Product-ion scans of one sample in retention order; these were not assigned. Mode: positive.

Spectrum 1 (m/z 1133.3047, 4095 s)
pk 149.0439 100.0
pk 221.0829 77.6
pk 222.0832 38.9
pk 223.0794 39.6
pk 225.0415 68.1
pk 239.0932 38.3
pk 281.0496 39.5
pk 299.0600 56.0
pk 301.0568 39.7
pk 355.0677 54.5
pk 356.0685 50.3
pk 357.0655 61.7
pk 359.0280 44.3
pk 361.0235 48.2

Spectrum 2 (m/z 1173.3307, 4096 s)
pk 252.1523 15.6
pk 340.9290 31.0
pk 445.1815 15.0
pk 539.6096 22.3
pk 651.4675 16.4
pk 805.8547 24.4
pk 941.3835 21.8
pk 962.7177 18.2
pk 1096.1611 24.8
pk 1113.2980 21.3
pk 1119.8853 15.4
pk 1129.0763 30.0
pk 1138.3899 25.3
pk 1155.3522 100.0

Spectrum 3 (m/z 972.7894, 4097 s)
pk 339.2791 6.3
pk 340.2549 5.2
pk 623.5170 4.3
pk 624.5320 9.6
pk 625.6082 28.5
pk 626.5862 58.6
pk 627.5593 57.1
pk 628.5708 4.6
pk 649.5477 10.7
pk 650.6626 27.4
pk 651.5875 28.4
pk 699.6490 5.9
pk 937.7523 5.5
pk 955.8217 100.0

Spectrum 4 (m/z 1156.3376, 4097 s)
pk 504.0015 17.6
pk 828.2961 26.7
pk 866.0090 18.8
pk 872.7708 19.6
pk 934.1241 29.1
pk 1007.8702 17.4
pk 1040.2399 18.9
pk 1058.3390 21.1
pk 1069.7183 31.6
pk 1092.2220 24.2
pk 1111.4498 17.3
pk 1112.5471 72.7
pk 1138.5149 18.3
pk 1139.1858 100.0

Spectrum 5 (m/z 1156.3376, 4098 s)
pk 355.1634 38.4
pk 429.1177 55.4
pk 838.4288 22.5
pk 882.9895 32.5
pk 988.8820 25.7
pk 1025.8542 38.9
pk 1078.8268 23.8
pk 1093.1422 24.7
pk 1096.3895 27.5
pk 1103.2062 24.2
pk 1121.1511 42.2
pk 1138.1823 100.0
pk 1139.1653 37.9
pk 1139.9823 24.8

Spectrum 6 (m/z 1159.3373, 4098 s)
pk 430.1162 39.5
pk 504.3091 24.4
pk 506.2409 29.9
pk 528.6289 20.7
pk 619.2704 33.0
pk 752.5087 26.7
pk 898.0457 33.3
pk 950.2274 29.6
pk 1028.8871 27.6
pk 1081.5522 23.7
pk 1097.4224 21.3
pk 1114.7268 21.0
pk 1141.2040 100.0
pk 1142.2517 46.7

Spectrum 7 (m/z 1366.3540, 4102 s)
pk 517.1539 27.6
pk 818.9761 33.5
pk 892.2063 14.5
pk 1036.4423 37.6
pk 1051.4636 60.0
pk 1100.2783 22.2
pk 1111.3848 45.1
pk 1192.4636 49.0
pk 1194.2982 49.0
pk 1218.3030 35.8
pk 1303.7506 26.4
pk 1306.7399 52.9
pk 1308.1554 100.0
pk 1348.2100 79.2

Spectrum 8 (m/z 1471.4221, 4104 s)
pk 311.3047 3.6
pk 1200.4812 20.3
pk 1422.4991 100.0

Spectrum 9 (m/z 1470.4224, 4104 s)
pk 755.6991 5.6
pk 977.6444 5.5
pk 1125.4220 4.5
pk 1199.1079 9.4
pk 1407.1625 6.1
pk 1420.0659 16.4
pk 1421.3275 100.0
pk 1423.5885 8.0
pk 1453.0787 9.1

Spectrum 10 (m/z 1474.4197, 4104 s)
pk 593.4087 8.6
pk 654.5422 6.8
pk 873.6437 45.9
pk 874.7240 5.7
pk 875.6727 17.4
pk 981.6539 4.3
pk 1040.4796 4.7
pk 1129.3097 8.8
pk 1203.4030 13.2
pk 1423.6227 4.5
pk 1425.2665 100.0
pk 1425.9347 16.7
pk 1439.0062 7.5

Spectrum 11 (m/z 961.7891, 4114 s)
pk 600.7114 3.5
pk 616.5514 4.1
pk 639.5393 3.7
pk 640.6909 4.6
pk 661.6377 3.5
pk 664.6899 3.5
pk 876.9941 9.5
pk 901.9758 9.9
pk 903.9127 12.8
pk 927.0070 38.0
pk 927.6895 3.7
pk 943.9374 14.0
pk 944.9869 100.0
pk 945.8331 3.1

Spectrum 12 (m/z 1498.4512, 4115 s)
pk 537.7003 18.1
pk 599.4453 11.8
pk 641.8127 14.3
pk 853.5776 11.1
pk 872.7109 11.9
pk 873.6266 19.6
pk 875.6208 14.7
pk 897.6367 100.0
pk 915.5619 14.3
pk 1125.8286 18.9
pk 1280.9916 12.9
pk 1343.8979 11.5
pk 1438.4797 14.5
pk 1454.8130 31.5

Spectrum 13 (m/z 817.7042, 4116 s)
pk 184.0641 100.0
pk 185.0407 13.8
pk 798.8496 9.8
pk 799.8365 15.7

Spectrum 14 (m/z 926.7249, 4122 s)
pk 351.2419 7.4
pk 576.6794 6.8
pk 597.5740 38.0
pk 598.5632 68.1
pk 621.5659 56.4
pk 622.5580 89.3
pk 644.5684 8.1
pk 645.5856 28.2
pk 646.5726 51.3
pk 648.5457 6.6
pk 669.6614 46.1
pk 670.5765 100.0
pk 671.6699 6.0
pk 672.5629 7.6

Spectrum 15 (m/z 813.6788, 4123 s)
pk 183.9784 100.0
pk 628.6184 15.6
pk 753.6824 5.2
pk 794.9934 3.6
pk 795.7786 26.9

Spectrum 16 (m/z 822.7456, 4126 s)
pk 521.5157 22.2
pk 522.5101 51.0
pk 523.4984 35.2
pk 547.5118 12.7
pk 548.5593 37.7
pk 549.5367 63.4
pk 550.5349 100.0
pk 551.5170 72.6
pk 575.5633 13.4
pk 576.5546 42.7
pk 577.5583 36.2
pk 605.6763 7.5
pk 804.7711 21.6
pk 805.7601 30.7

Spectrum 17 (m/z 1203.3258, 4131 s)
pk 149.0441 96.0
pk 167.0547 24.8
pk 221.0830 100.0
pk 225.0417 84.3
pk 239.0935 49.2
pk 281.0496 71.4
pk 285.0080 43.1
pk 299.0604 91.7
pk 341.0162 52.8
pk 355.0680 80.2
pk 356.0687 32.3
pk 359.0269 84.0
pk 360.0266 27.9
pk 415.0343 25.0

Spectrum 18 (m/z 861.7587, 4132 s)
pk 95.0852 100.0
pk 107.0849 43.8
pk 123.1169 42.5
pk 175.1466 41.9
pk 184.0720 88.8
pk 203.1366 33.9
pk 261.2163 52.8
pk 287.2331 72.9
pk 489.1206 37.5
pk 522.1373 36.2
pk 531.4546 78.3
pk 549.4617 76.5
pk 564.4932 56.5
pk 730.2092 38.1

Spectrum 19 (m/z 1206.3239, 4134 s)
pk 281.0291 66.0
pk 282.1387 36.5
pk 341.0661 43.4
pk 355.1522 100.0
pk 356.1032 44.2
pk 357.2103 67.4
pk 429.0996 88.8
pk 430.1513 94.5
pk 431.1219 84.2
pk 432.1224 40.2
pk 503.1537 41.1
pk 505.1227 65.0
pk 506.1562 45.5
pk 1173.1792 44.8

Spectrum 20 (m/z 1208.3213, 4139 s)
pk 281.0996 38.4
pk 283.0307 32.1
pk 342.9892 32.0
pk 355.1559 39.5
pk 357.1245 53.4
pk 429.1034 42.2
pk 430.1282 57.8
pk 431.1067 100.0
pk 432.1809 51.4
pk 433.1666 57.3
pk 505.1767 49.1
pk 506.1623 31.7
pk 507.1468 40.4
pk 1175.3884 31.5

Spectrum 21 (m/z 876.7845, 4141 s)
pk 95.0848 41.3
pk 184.0723 100.0
pk 566.5295 24.0
pk 575.5007 30.4
pk 576.4957 32.6
pk 577.5043 56.4
pk 578.5115 54.1
pk 597.4937 25.0
pk 603.5269 41.1
pk 604.5275 31.2
pk 609.1405 27.5
pk 619.4741 38.5
pk 620.4695 59.6
pk 621.4878 30.8

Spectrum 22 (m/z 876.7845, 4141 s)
pk 575.5837 47.0
pk 576.5846 57.9
pk 577.5757 46.6
pk 578.5676 31.2
pk 579.6907 21.8
pk 595.5756 28.7
pk 597.5885 32.1
pk 603.6344 43.9
pk 604.6548 50.3
pk 605.6289 28.0
pk 619.5388 29.4
pk 620.5558 27.8
pk 623.5840 30.7
pk 859.8402 100.0

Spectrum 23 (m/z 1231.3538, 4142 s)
pk 282.3048 24.9
pk 325.1514 26.8
pk 355.0591 15.5
pk 399.2361 23.5
pk 568.5068 29.4
pk 580.6082 22.0
pk 633.7979 35.1
pk 814.0209 17.4
pk 906.7073 20.5
pk 1055.1914 29.5
pk 1075.9644 15.6
pk 1172.9677 23.8
pk 1214.4348 100.0
pk 1215.5155 47.5

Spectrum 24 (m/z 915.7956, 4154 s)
pk 600.6936 6.7
pk 601.6296 8.1
pk 602.6371 13.5
pk 604.6339 12.2
pk 615.4475 10.5
pk 616.5726 32.7
pk 617.5851 15.1
pk 618.6119 27.7
pk 633.6310 7.8
pk 856.0226 12.3
pk 880.9170 17.7
pk 896.9962 7.1
pk 897.9391 24.1
pk 898.8470 100.0

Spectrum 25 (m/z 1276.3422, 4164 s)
pk 266.9601 13.1
pk 281.0545 43.9
pk 282.1099 22.0
pk 325.0270 16.4
pk 327.0249 11.9
pk 341.0485 39.7
pk 342.0550 15.0
pk 355.1067 100.0
pk 356.0572 60.1
pk 429.1562 84.0
pk 430.1672 62.0
pk 503.0708 59.8
pk 504.1037 37.4
pk 577.2358 9.7

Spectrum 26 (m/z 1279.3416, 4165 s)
pk 281.0117 39.1
pk 282.0491 22.8
pk 283.0593 18.1
pk 340.9713 37.3
pk 341.9629 27.8
pk 355.0607 100.0
pk 356.0712 64.7
pk 357.0411 33.0
pk 429.0566 79.0
pk 430.0598 59.1
pk 431.1336 43.7
pk 503.1060 42.5
pk 504.1091 29.2
pk 505.0927 38.1

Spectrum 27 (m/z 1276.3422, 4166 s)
pk 267.0253 7.1
pk 281.0926 36.2
pk 324.9941 10.3
pk 326.9261 7.9
pk 341.0173 29.6
pk 355.0810 100.0
pk 369.1430 5.2
pk 415.1195 10.8
pk 429.0751 95.3
pk 429.7273 5.3
pk 503.1489 58.9
pk 577.0496 5.5
pk 1242.4971 5.5
pk 1243.4083 9.3

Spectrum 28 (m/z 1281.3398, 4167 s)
pk 281.0980 37.9
pk 283.1212 26.4
pk 341.1290 37.9
pk 355.1308 71.0
pk 356.1288 52.6
pk 357.0487 70.1
pk 358.0642 29.1
pk 429.0944 54.8
pk 430.1140 47.8
pk 431.0692 100.0
pk 432.1611 37.5
pk 503.1970 30.3
pk 504.1000 31.7
pk 505.1063 40.7

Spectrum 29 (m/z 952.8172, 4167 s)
pk 603.6514 11.7
pk 604.6277 24.7
pk 605.5909 46.6
pk 606.6165 53.9
pk 607.6328 24.4
pk 628.5778 6.0
pk 629.6161 11.2
pk 630.6609 9.8
pk 631.5853 12.3
pk 651.5961 10.9
pk 652.6559 15.0
pk 653.6342 10.0
pk 934.8595 9.6
pk 935.8875 100.0

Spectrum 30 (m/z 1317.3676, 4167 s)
pk 472.5729 44.3
pk 784.9445 64.9
pk 884.6111 55.7
pk 909.7089 35.2
pk 941.9747 15.6
pk 1036.0986 31.7
pk 1062.0848 54.0
pk 1177.3060 12.6
pk 1258.9907 39.6
pk 1275.2957 18.3
pk 1300.2668 100.0

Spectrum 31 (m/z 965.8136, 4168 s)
pk 603.8027 16.0
pk 604.6337 24.7
pk 619.6127 14.8
pk 637.6411 11.7
pk 664.5295 10.4
pk 666.6953 18.1
pk 865.9467 9.9
pk 878.1526 12.4
pk 905.9291 11.2
pk 906.9365 18.9
pk 930.3470 29.6
pk 931.0225 20.6
pk 948.0500 78.2
pk 948.9022 100.0

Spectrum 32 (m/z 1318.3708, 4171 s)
pk 511.6617 11.7
pk 595.5958 57.0
pk 714.5524 24.4
pk 844.7212 24.9
pk 1036.0481 33.8
pk 1036.8083 35.8
pk 1134.4210 32.5
pk 1260.3506 64.7
pk 1284.4054 29.2
pk 1302.4569 100.0
pk 1303.1558 26.6

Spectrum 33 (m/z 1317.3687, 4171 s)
pk 658.7823 19.8
pk 661.7068 24.1
pk 709.7589 28.2
pk 968.9580 56.7
pk 1064.0243 39.4
pk 1098.8680 43.7
pk 1146.1420 16.6
pk 1152.6309 33.6
pk 1176.1621 8.1
pk 1253.0109 33.8
pk 1258.2999 34.3
pk 1299.3905 100.0
pk 1300.5206 67.3
pk 1301.9967 21.7

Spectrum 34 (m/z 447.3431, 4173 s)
pk 85.1074 19.5
pk 99.0996 14.9
pk 141.0702 73.6
pk 148.9713 6.4
pk 289.0941 100.0
pk 307.1777 35.8
pk 431.1350 7.8

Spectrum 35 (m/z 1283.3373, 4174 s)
pk 283.0424 46.5
pk 341.0141 36.1
pk 355.1881 43.3
pk 356.0618 80.4
pk 357.1274 85.7
pk 358.2067 68.7
pk 429.2998 64.9
pk 430.1703 56.6
pk 431.0638 100.0
pk 432.0913 77.3
pk 433.1711 57.5
pk 505.1953 55.2
pk 506.1958 54.3
pk 507.1398 43.3

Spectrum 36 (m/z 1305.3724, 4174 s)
pk 891.7874 28.8
pk 911.1788 34.1
pk 979.7452 24.7
pk 993.1331 17.7
pk 995.9840 21.7
pk 1031.9795 36.2
pk 1190.0897 28.2
pk 1193.3401 20.3
pk 1232.2281 29.4
pk 1244.3585 41.3
pk 1245.4827 37.0
pk 1260.1299 18.5
pk 1261.0031 47.1
pk 1288.1804 100.0

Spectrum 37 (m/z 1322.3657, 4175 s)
pk 340.9288 42.6
pk 359.2775 56.5
pk 570.8478 44.8
pk 654.1127 72.6
pk 674.9463 52.4
pk 815.4757 52.7
pk 1008.1816 41.2
pk 1065.9305 44.6
pk 1078.4064 59.0
pk 1162.3362 47.1
pk 1176.4161 72.8
pk 1186.4160 56.8
pk 1262.3069 100.0
pk 1273.7505 55.1

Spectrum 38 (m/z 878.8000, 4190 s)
pk 574.5997 23.8
pk 576.6919 28.6
pk 577.5817 97.4
pk 578.6993 100.0
pk 579.6687 80.8
pk 597.5662 36.5
pk 603.7070 27.6
pk 604.6428 49.2
pk 605.6472 61.2
pk 606.6483 56.8
pk 607.7050 43.9
pk 621.5552 59.6
pk 622.5648 43.3
pk 861.9127 87.7

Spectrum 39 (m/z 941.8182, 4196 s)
pk 585.4362 10.9
pk 603.8257 12.2
pk 604.7294 14.5
pk 613.6520 38.2
pk 641.7227 11.8
pk 642.6953 16.1
pk 644.5096 14.7
pk 671.6085 13.8
pk 691.7880 10.8
pk 712.5372 13.9
pk 882.2892 14.2
pk 906.9401 26.3
pk 924.0178 67.9
pk 924.9122 100.0

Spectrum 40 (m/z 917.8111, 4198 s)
pk 601.6195 28.3
pk 602.6058 27.7
pk 603.5903 16.4
pk 604.7057 20.0
pk 617.5734 79.7
pk 618.6849 100.0
pk 619.6328 28.4
pk 620.7573 15.2
pk 635.6666 15.5
pk 661.5173 25.5
pk 872.9006 17.5
pk 882.9442 39.6
pk 899.9197 41.6
pk 900.8098 84.2

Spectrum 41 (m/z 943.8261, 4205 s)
pk 602.6110 61.2
pk 604.6547 64.9
pk 605.5476 27.5
pk 606.7988 32.8
pk 614.6011 40.5
pk 616.6179 40.5
pk 618.6787 28.7
pk 661.7369 42.7
pk 663.5358 40.8
pk 687.5892 65.0
pk 884.7615 53.9
pk 898.8253 49.1
pk 925.9052 100.0
pk 926.9076 69.2

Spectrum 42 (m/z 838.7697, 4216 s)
pk 537.5625 19.5
pk 538.5463 53.1
pk 539.5104 47.6
pk 551.5774 24.7
pk 552.5616 25.2
pk 553.5695 24.6
pk 563.5517 30.1
pk 564.5702 100.0
pk 565.5593 99.2
pk 578.5900 47.4
pk 579.5831 47.2
pk 778.6835 19.2
pk 779.7053 23.3
pk 821.8037 20.4

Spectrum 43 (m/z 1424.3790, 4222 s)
pk 325.0214 17.5
pk 341.2077 7.8
pk 355.0877 42.1
pk 399.0482 12.5
pk 429.1687 100.0
pk 502.8443 9.3
pk 503.5219 14.2
pk 575.5118 10.8
pk 797.4110 10.9
pk 1141.0225 7.9
pk 1236.2485 12.3
pk 1387.8333 7.9
pk 1390.1547 10.7
pk 1393.7887 8.2

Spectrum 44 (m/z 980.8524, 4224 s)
pk 602.6002 6.8
pk 603.5269 5.3
pk 630.6069 3.5
pk 631.5968 5.3
pk 655.6346 3.4
pk 657.6570 4.0
pk 658.6608 3.9
pk 680.6505 10.3
pk 681.6564 15.6
pk 682.7142 5.1
pk 683.6613 6.5
pk 946.0244 4.9
pk 963.2877 10.2
pk 963.9351 100.0

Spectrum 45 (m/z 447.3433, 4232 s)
pk 99.1090 14.9
pk 141.1143 68.6
pk 149.0874 6.6
pk 289.1039 100.0
pk 307.1923 29.1
pk 431.1810 7.6

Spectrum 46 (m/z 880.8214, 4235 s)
pk 577.6183 14.6
pk 578.6062 37.9
pk 579.5760 73.3
pk 580.6045 100.0
pk 581.5731 55.5
pk 599.5516 68.5
pk 603.5952 6.9
pk 604.5918 14.9
pk 605.6194 40.6
pk 606.6002 60.4
pk 607.6221 40.6
pk 625.5925 45.0
pk 862.9109 7.9
pk 863.8540 32.1

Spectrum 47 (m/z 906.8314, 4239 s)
pk 601.6366 7.6
pk 603.5663 7.7
pk 604.5917 26.6
pk 605.6089 60.6
pk 606.6124 100.0
pk 607.5813 56.5
pk 621.5209 15.3
pk 622.6417 6.0
pk 625.6251 17.6
pk 649.5334 11.9
pk 650.6877 11.5
pk 888.9740 6.0
pk 889.9526 27.3
pk 906.8307 63.1

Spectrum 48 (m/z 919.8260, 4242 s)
pk 577.7827 11.0
pk 589.6185 11.9
pk 592.6737 10.6
pk 603.6771 12.4
pk 604.7649 27.7
pk 618.6708 14.5
pk 619.5544 52.7
pk 620.6953 100.0
pk 649.6085 10.1
pk 662.0969 9.3
pk 663.7940 19.3
pk 884.9380 42.4
pk 901.9747 31.6
pk 902.9341 25.9

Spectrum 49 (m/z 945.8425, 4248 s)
pk 578.6302 63.0
pk 580.8323 40.1
pk 603.6862 97.5
pk 604.6875 44.1
pk 618.6289 86.5
pk 630.6417 32.0
pk 662.6047 39.6
pk 663.7022 44.4
pk 689.7767 100.0
pk 885.9319 36.4
pk 901.0846 56.3
pk 911.0424 54.4
pk 927.8887 89.1
pk 928.8750 95.3

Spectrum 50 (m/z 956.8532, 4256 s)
pk 603.6078 5.9
pk 604.5776 4.3
pk 628.6853 3.6
pk 629.6230 5.4
pk 631.6157 4.8
pk 655.7198 4.7
pk 656.6370 14.7
pk 657.6682 19.6
pk 658.6843 4.9
pk 659.7384 6.3
pk 683.6865 3.5
pk 921.8774 8.9
pk 939.0826 6.9
pk 939.9171 100.0

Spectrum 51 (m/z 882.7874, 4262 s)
pk 537.6085 7.9
pk 577.6135 6.9
pk 597.5903 43.7
pk 598.5612 30.0
pk 599.6008 69.5
pk 600.6069 45.1
pk 601.5940 21.3
pk 602.6990 17.4
pk 603.6467 8.6
pk 625.6102 100.0
pk 626.5991 59.6
pk 627.6340 7.0
pk 864.9056 6.7
pk 865.8483 6.7

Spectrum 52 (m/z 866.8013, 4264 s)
pk 552.6120 11.0
pk 553.5996 8.8
pk 564.5944 14.5
pk 565.6488 32.1
pk 566.6306 57.9
pk 567.5843 57.6
pk 577.6142 17.6
pk 578.6104 65.8
pk 579.5892 68.1
pk 591.6315 22.3
pk 592.6274 81.2
pk 593.6100 100.0
pk 607.6195 8.9
pk 849.8654 21.4

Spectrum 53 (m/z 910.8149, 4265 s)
pk 561.6031 10.3
pk 563.6180 23.9
pk 589.6103 17.8
pk 611.6399 12.2
pk 613.6384 4.3
pk 625.5863 7.9
pk 626.6187 5.6
pk 627.6022 6.9
pk 628.6655 3.2
pk 637.6395 3.9
pk 651.6512 4.5
pk 653.6200 3.6
pk 893.8873 100.0

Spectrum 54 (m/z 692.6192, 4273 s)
pk 370.4003 100.0
pk 371.4020 67.6
pk 545.4049 3.2
pk 549.6242 3.1
pk 577.6206 4.0
pk 632.7253 4.2
pk 634.6003 7.4
pk 635.4169 3.2
pk 647.5444 8.7
pk 657.7975 10.7
pk 660.8159 3.4
pk 673.7668 5.8
pk 674.7210 35.2
pk 675.7114 85.9

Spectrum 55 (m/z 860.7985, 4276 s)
pk 538.6282 7.3
pk 539.5991 4.6
pk 561.5916 33.6
pk 563.6222 37.1
pk 575.6011 8.5
pk 577.6335 6.1
pk 578.5977 3.7
pk 587.6075 45.9
pk 589.6576 14.6
pk 601.6047 5.4
pk 603.6724 6.6
pk 825.8938 5.3
pk 842.8712 9.3
pk 843.8390 100.0

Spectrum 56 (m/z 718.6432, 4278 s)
pk 184.0476 100.0
pk 282.8863 6.4
pk 350.3230 6.9
pk 360.3030 6.2
pk 478.4770 8.2
pk 577.5938 69.7
pk 587.4352 12.9
pk 602.6075 6.6
pk 660.4453 11.1
pk 682.8242 12.9
pk 689.8735 6.4
pk 700.2893 34.6
pk 701.0569 70.8
pk 701.9944 9.2

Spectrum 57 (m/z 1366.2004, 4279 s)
pk 500.3539 20.4
pk 727.7136 37.2
pk 739.6349 60.1
pk 758.6058 20.8
pk 978.8857 28.2
pk 1010.8003 34.6
pk 1178.1409 21.5
pk 1216.3265 31.3
pk 1222.4521 64.6
pk 1306.4589 85.1
pk 1322.5017 30.6
pk 1330.3635 35.8
pk 1334.1832 38.5
pk 1348.4980 100.0

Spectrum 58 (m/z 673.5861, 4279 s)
pk 369.3922 55.4
pk 371.3161 50.3
pk 385.3446 92.5
pk 397.3426 58.2
pk 411.3813 66.9
pk 439.4312 56.9
pk 451.4180 57.7
pk 453.4427 47.4
pk 465.4168 100.0
pk 479.4504 53.8
pk 493.5157 45.4
pk 547.5030 45.1
pk 561.5175 59.8
pk 655.7100 71.5

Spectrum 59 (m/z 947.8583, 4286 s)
pk 603.5750 25.9
pk 604.6724 38.0
pk 605.6035 50.9
pk 606.6510 37.2
pk 619.5981 29.9
pk 620.5905 56.9
pk 631.7069 44.7
pk 648.7177 46.1
pk 649.5837 40.1
pk 665.5996 34.4
pk 691.5155 34.2
pk 884.9434 27.9
pk 929.8879 100.0
pk 930.9128 78.9

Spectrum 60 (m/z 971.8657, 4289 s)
pk 605.7188 10.5
pk 621.6525 10.7
pk 622.7050 15.4
pk 625.6766 10.5
pk 641.6477 9.3
pk 656.6995 15.3
pk 671.7335 9.1
pk 672.6225 17.4
pk 698.6511 17.6
pk 911.9620 7.7
pk 927.9755 9.9
pk 936.7014 22.3
pk 954.0747 77.4
pk 955.0254 100.0

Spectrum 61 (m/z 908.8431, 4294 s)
pk 579.6907 8.2
pk 580.5806 6.0
pk 604.5950 14.6
pk 605.6023 52.5
pk 606.6188 98.6
pk 607.5930 100.0
pk 608.6173 90.8
pk 609.6234 64.0
pk 610.7054 5.7
pk 625.6487 21.7
pk 627.5879 32.8
pk 634.6882 7.8
pk 635.7371 5.3
pk 891.9141 33.1

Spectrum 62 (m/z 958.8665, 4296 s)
pk 602.6134 12.2
pk 603.6903 11.8
pk 605.6383 7.3
pk 630.6572 15.5
pk 631.6488 17.2
pk 633.6753 6.2
pk 657.6884 11.4
pk 658.6772 25.8
pk 659.6737 39.9
pk 660.7082 11.2
pk 661.6721 15.8
pk 685.7318 8.1
pk 923.9733 12.2
pk 941.9613 100.0

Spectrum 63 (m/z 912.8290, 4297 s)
pk 563.5729 24.0
pk 605.6548 8.7
pk 607.7510 10.3
pk 613.7195 12.5
pk 625.8387 20.6
pk 626.6315 57.6
pk 627.5933 100.0
pk 628.6315 94.0
pk 629.5933 84.6
pk 630.6201 26.1
pk 654.7468 9.2
pk 655.6664 13.4
pk 895.1370 19.7
pk 895.9143 82.6

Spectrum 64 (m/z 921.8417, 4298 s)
pk 583.6346 27.2
pk 589.6119 58.8
pk 605.5972 29.7
pk 606.5675 30.1
pk 619.6035 18.4
pk 620.6266 46.0
pk 621.6984 53.9
pk 622.5865 45.1
pk 639.5575 100.0
pk 653.5499 27.7
pk 655.5918 18.5
pk 886.8640 12.7
pk 903.8484 55.8
pk 904.9646 41.6

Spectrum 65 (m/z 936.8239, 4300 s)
pk 621.6260 10.6
pk 624.5759 16.7
pk 625.5770 27.5
pk 626.5953 60.4
pk 627.6066 13.6
pk 628.5876 18.7
pk 635.5396 10.6
pk 651.5740 22.3
pk 652.6163 65.9
pk 653.6064 40.0
pk 654.5988 100.0
pk 655.6160 13.7
pk 656.7062 24.1
pk 680.6602 15.7

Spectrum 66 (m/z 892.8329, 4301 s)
pk 565.6398 5.7
pk 577.6119 79.4
pk 579.6034 7.1
pk 591.6504 81.6
pk 593.6183 100.0
pk 594.3085 4.7
pk 605.6058 73.4
pk 606.3317 3.1
pk 619.5981 89.3
pk 875.8309 14.5

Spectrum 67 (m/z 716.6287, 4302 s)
pk 184.1527 8.0
pk 369.3740 91.5
pk 575.6310 34.3
pk 609.3698 6.0
pk 653.5253 9.1
pk 656.3925 16.9
pk 657.1957 7.1
pk 658.5830 8.9
pk 680.7142 7.4
pk 681.6044 13.5
pk 684.7184 6.0
pk 698.1309 21.4
pk 698.8153 100.0
pk 699.7021 43.4

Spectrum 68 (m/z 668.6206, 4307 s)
pk 311.2117 5.6
pk 369.3264 42.1
pk 370.3580 100.0
pk 371.3562 62.8
pk 569.5762 3.8
pk 594.5847 3.9
pk 605.5343 3.9
pk 623.5879 5.0
pk 650.6431 16.1
pk 651.6887 7.9

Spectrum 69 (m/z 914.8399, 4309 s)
pk 563.7070 8.1
pk 564.6930 14.8
pk 565.6361 17.8
pk 601.5792 21.6
pk 602.5868 14.1
pk 615.6763 11.1
pk 629.6556 44.9
pk 630.6626 40.2
pk 631.6766 9.5
pk 632.6975 11.1
pk 657.6461 11.1
pk 896.0018 21.7
pk 896.9570 35.7
pk 897.9122 100.0

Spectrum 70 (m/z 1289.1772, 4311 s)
pk 359.3852 12.8
pk 702.5944 18.2
pk 934.8108 11.7
pk 973.3164 28.2
pk 983.3518 15.0
pk 1052.5812 15.9
pk 1093.3917 22.6
pk 1098.7422 10.8
pk 1165.1143 13.0
pk 1168.1987 10.7
pk 1231.2141 25.4
pk 1243.3645 12.9
pk 1253.3690 28.6
pk 1271.5704 100.0

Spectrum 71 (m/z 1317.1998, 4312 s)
pk 487.4375 16.3
pk 499.4821 17.3
pk 590.7728 21.2
pk 674.8480 16.7
pk 748.5438 19.0
pk 766.5344 20.2
pk 878.8765 28.4
pk 924.0388 21.0
pk 948.6638 23.1
pk 1132.4327 18.1
pk 1229.5735 21.2
pk 1258.7004 26.7
pk 1298.7131 37.3
pk 1299.6703 100.0

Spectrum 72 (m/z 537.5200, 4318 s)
pk 123.1672 4.5
pk 127.0740 7.5
pk 141.1232 9.3
pk 155.0780 10.1
pk 169.1724 7.4
pk 183.1488 4.8
pk 225.2569 13.4
pk 239.2423 7.3
pk 281.2125 52.0
pk 282.0470 9.9
pk 297.3093 13.9
pk 504.2564 29.6
pk 520.0925 100.0
pk 521.0563 5.3

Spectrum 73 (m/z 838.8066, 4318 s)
pk 537.5591 45.7
pk 538.6614 25.8
pk 539.6495 23.2
pk 551.5837 16.1
pk 563.6826 14.1
pk 564.6821 45.9
pk 565.6174 100.0
pk 579.6903 13.1
pk 653.5754 26.6
pk 778.7599 11.3
pk 779.6835 43.2
pk 791.6410 11.7
pk 821.0045 15.4
pk 821.8334 62.9

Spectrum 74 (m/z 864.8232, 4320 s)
pk 537.5529 50.1
pk 551.6565 11.9
pk 563.6050 100.0
pk 564.6163 68.7
pk 565.5861 80.9
pk 577.5598 32.1
pk 579.5587 7.4
pk 589.6346 8.4
pk 590.6587 25.3
pk 591.5980 62.2
pk 593.7095 6.2
pk 605.6602 5.1
pk 846.8131 15.8
pk 847.8542 76.8

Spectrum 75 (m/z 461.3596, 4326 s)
pk 83.0740 6.9
pk 85.0975 25.0
pk 99.0600 31.4
pk 113.1019 4.1
pk 141.0616 63.3
pk 148.9229 9.3
pk 155.0488 49.6
pk 289.0546 100.0
pk 301.9935 3.5
pk 303.1051 76.3
pk 307.1378 40.5
pk 321.1296 31.8
pk 405.1840 3.4
pk 443.3562 19.4

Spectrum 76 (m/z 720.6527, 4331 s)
pk 184.0041 100.0
pk 369.3715 17.3
pk 370.4330 14.5
pk 371.3289 16.1
pk 577.6152 12.1
pk 579.6995 8.3
pk 621.4354 6.6
pk 660.6970 11.4
pk 674.8258 5.9
pk 675.7021 10.7
pk 684.5905 9.0
pk 685.7524 12.2
pk 702.6388 47.8
pk 703.6571 49.2

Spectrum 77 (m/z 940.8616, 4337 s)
pk 627.6250 15.6
pk 628.6107 19.9
pk 629.8784 26.0
pk 630.7217 21.5
pk 636.7014 15.5
pk 655.5668 20.8
pk 656.6267 41.5
pk 657.6962 26.5
pk 658.6227 20.1
pk 684.7321 17.8
pk 880.7666 14.5
pk 922.3503 22.8
pk 923.0079 100.0
pk 923.9358 60.1

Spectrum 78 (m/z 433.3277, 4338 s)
pk 85.1018 30.3
pk 99.0705 16.6
pk 127.0417 58.2
pk 141.0575 62.9
pk 148.9509 18.0
pk 275.0636 100.0
pk 289.0597 96.2
pk 293.1255 29.0
pk 307.1235 24.3
pk 320.8748 31.3
pk 322.9055 25.6
pk 414.4411 4.0
pk 415.3376 15.8
pk 433.3340 6.6

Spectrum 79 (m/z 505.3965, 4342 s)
pk 281.1155 6.3
pk 283.1295 6.7
pk 417.1846 5.6
pk 429.3481 4.6
pk 431.3721 4.6
pk 445.3412 18.1
pk 447.2639 8.8
pk 459.3970 6.2
pk 460.3159 10.2
pk 463.4991 5.1
pk 469.7456 8.9
pk 487.4377 100.0
pk 488.3751 16.1
pk 497.0327 12.0

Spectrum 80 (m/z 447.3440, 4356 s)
pk 85.1138 18.7
pk 99.1025 16.8
pk 141.1166 77.5
pk 149.0791 6.9
pk 289.0685 100.0
pk 289.6817 3.0
pk 307.1817 28.7
pk 431.1718 4.9

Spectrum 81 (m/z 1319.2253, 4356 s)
pk 881.6361 10.2
pk 954.6520 17.2
pk 966.5920 21.7
pk 977.6792 14.6
pk 1076.2452 24.5
pk 1169.2087 9.8
pk 1232.3350 8.7
pk 1258.5627 23.7
pk 1263.6606 21.8
pk 1274.6655 11.5
pk 1276.6644 12.5
pk 1284.5621 21.1
pk 1290.3533 16.5
pk 1302.3278 100.0

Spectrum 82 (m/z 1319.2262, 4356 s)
pk 666.5306 22.0
pk 684.9513 22.3
pk 839.6715 23.3
pk 1082.3113 21.9
pk 1120.0321 16.0
pk 1161.1897 28.8
pk 1168.0642 18.8
pk 1249.0527 29.1
pk 1272.3674 15.8
pk 1283.7212 23.5
pk 1300.6782 55.2
pk 1301.5598 100.0
pk 1302.4924 39.4
pk 1316.7522 18.0

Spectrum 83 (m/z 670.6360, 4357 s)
pk 369.3980 15.0
pk 371.4233 23.3
pk 397.4407 8.6
pk 483.5072 8.5
pk 555.4830 11.1
pk 589.6574 13.6
pk 607.6087 18.0
pk 610.5373 12.2
pk 612.4265 14.9
pk 625.6296 9.1
pk 635.7638 9.0
pk 651.9656 10.1
pk 652.6475 100.0
pk 653.5980 34.1

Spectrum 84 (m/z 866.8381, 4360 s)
pk 95.0842 5.4
pk 100.1108 6.7
pk 109.0985 4.5
pk 125.8361 5.3
pk 146.9808 7.7
pk 176.1302 5.4
pk 184.0721 100.0
pk 247.2919 4.9
pk 253.7511 6.3
pk 326.0953 7.1
pk 536.8157 5.0
pk 574.5677 5.4
pk 659.1214 5.3
pk 719.9222 6.1

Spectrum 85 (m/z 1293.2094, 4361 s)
pk 906.8971 18.5
pk 929.8734 20.1
pk 970.4712 21.7
pk 1039.9109 41.6
pk 1040.6920 20.4
pk 1042.0212 77.1
pk 1176.2294 28.0
pk 1233.4443 43.3
pk 1235.8622 24.2
pk 1248.6375 33.9
pk 1256.6228 29.2
pk 1274.8143 73.9
pk 1275.5765 100.0
pk 1276.4355 24.6

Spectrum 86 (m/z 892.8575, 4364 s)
pk 563.5719 35.8
pk 564.6378 8.0
pk 565.6290 51.6
pk 577.5452 30.0
pk 579.6520 12.2
pk 591.6135 100.0
pk 592.6333 22.7
pk 593.5809 60.1
pk 605.5938 23.1
pk 612.7289 10.3
pk 619.6307 49.2
pk 857.9719 7.4
pk 874.8558 19.7
pk 875.9619 42.0

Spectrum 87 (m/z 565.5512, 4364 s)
pk 127.0701 28.7
pk 141.1195 49.2
pk 155.1451 40.9
pk 225.2262 32.4
pk 253.2772 50.5
pk 263.3095 31.4
pk 281.2595 100.0
pk 291.3305 26.8
pk 297.2402 42.1
pk 309.2941 86.6
pk 325.3630 42.6
pk 371.1197 39.7
pk 547.5460 83.7
pk 548.4809 31.5

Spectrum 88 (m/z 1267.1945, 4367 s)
pk 729.8503 18.6
pk 822.9720 13.2
pk 867.9775 9.6
pk 885.0233 9.4
pk 918.3164 12.2
pk 962.8890 10.9
pk 1179.2502 13.6
pk 1204.2734 9.7
pk 1207.3424 52.6
pk 1225.2367 11.2
pk 1231.3644 18.7
pk 1232.8185 15.6
pk 1249.3829 100.0
pk 1250.2490 31.5

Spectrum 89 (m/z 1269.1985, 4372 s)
pk 1015.9023 12.5
pk 1161.4833 26.1
pk 1188.6040 18.1
pk 1197.2632 11.9
pk 1204.0164 24.0
pk 1206.4410 20.0
pk 1210.3468 15.8
pk 1212.2214 14.2
pk 1219.5699 12.9
pk 1224.3624 22.1
pk 1233.3029 19.3
pk 1241.1469 16.6
pk 1250.3800 14.3
pk 1251.4552 100.0

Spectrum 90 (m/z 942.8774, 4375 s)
pk 600.5656 6.9
pk 601.5413 6.6
pk 658.6669 7.3
pk 659.7417 12.2
pk 685.7205 5.7
pk 686.7504 9.5
pk 868.3761 6.4
pk 882.8292 17.6
pk 883.7906 7.7
pk 897.0863 5.8
pk 907.0658 11.1
pk 907.8317 6.8
pk 924.9856 100.0
pk 926.0137 30.7

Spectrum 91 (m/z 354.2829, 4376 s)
pk 103.0853 100.0
pk 175.0932 71.2
pk 266.9965 6.8
pk 337.2657 30.8

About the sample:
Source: Mus musculus
Instrument: LTQ Orbitrap Velos Pro
Material: lung
Time: 7 days
Method: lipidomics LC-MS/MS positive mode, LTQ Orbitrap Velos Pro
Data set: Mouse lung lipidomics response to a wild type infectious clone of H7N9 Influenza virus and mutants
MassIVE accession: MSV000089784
